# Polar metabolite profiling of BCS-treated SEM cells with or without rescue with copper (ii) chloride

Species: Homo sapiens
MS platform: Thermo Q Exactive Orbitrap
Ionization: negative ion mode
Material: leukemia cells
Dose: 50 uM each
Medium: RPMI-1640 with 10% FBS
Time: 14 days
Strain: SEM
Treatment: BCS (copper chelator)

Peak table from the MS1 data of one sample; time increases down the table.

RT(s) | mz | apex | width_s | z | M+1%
597 | 175.018 | 2.1e5 | 10 | - | -
597 | 260.071 | 2.1e5 | 11 | - | -
597 | 489.075 | 2.0e5 | 10 | - | -
597 | 386.979 | 1.9e5 | 9 | - | -
597 | 252.526 | 1.9e5 | 11 | - | -
597 | 402.987 | 1.8e5 | 8 | - | -
597 | 404.990 | 1.5e5 | 11 | - | -
597 | 252.022 | 1.4e5 | 10 | - | -
597 | 201.113 | 1.4e5 | 207 | - | -
597 | 139.023 | 1.3e5 | 67 | - | -
597 | 122.991 | 1.3e5 | 15 | - | -
597 | 303.045 | 1.3e5 | 13 | - | -
597 | 75.010 | 1.2e5 | 7 | - | -
597 | 179.046 | 1.1e5 | 6 | - | -
597 | 125.766 | 1.1e5 | 9 | - | -
597 | 526.085 | 1.1e5 | 9 | - | -
597 | 336.071 | 1.0e5 | 9 | - | -
598 | 566.980 | 5.4e5 | 11 | 1 | 29
598 | 678.077 | 4.4e5 | 9 | 1 | 22
598 | 371.020 | 3.0e5 | 9 | - | -
598 | 558.976 | 1.1e5 | 13 | - | -
598 | 251.024 | 1.5e6 | 10 | 2 | 23
598 | 123.999 | 9.0e5 | 15 | - | -
598 | 236.037 | 5.4e5 | 10 | 2 | 22
598 | 192.988 | 3.6e5 | 12 | - | -
598 | 154.996 | 2.3e5 | 9 | - | -
598 | 212.963 | 2.1e5 | 10 | - | -
598 | 226.083 | 2.1e5 | 9 | - | -
598 | 203.056 | 2.0e5 | 12 | - | -
598 | 526.039 | 1.4e5 | 16 | - | -
598 | 461.074 | 1.3e5 | 11 | - | -
598 | 320.041 | 1.2e5 | 11 | - | -
598 | 365.002 | 1.2e5 | 10 | - | -
598 | 345.025 | 9.9e4 | 7 | - | -
599 | 697.055 | 3.4e5 | 13 | - | -
599 | 286.050 | 1.2e5 | 11 | - | -
600 | 247.046 | 1.3e6 | 8 | 1 | 10
600 | 219.051 | 5.7e5 | 15 | - | -
600 | 261.062 | 4.3e5 | 7 | - | -
600 | 392.036 | 4.3e5 | 17 | - | -
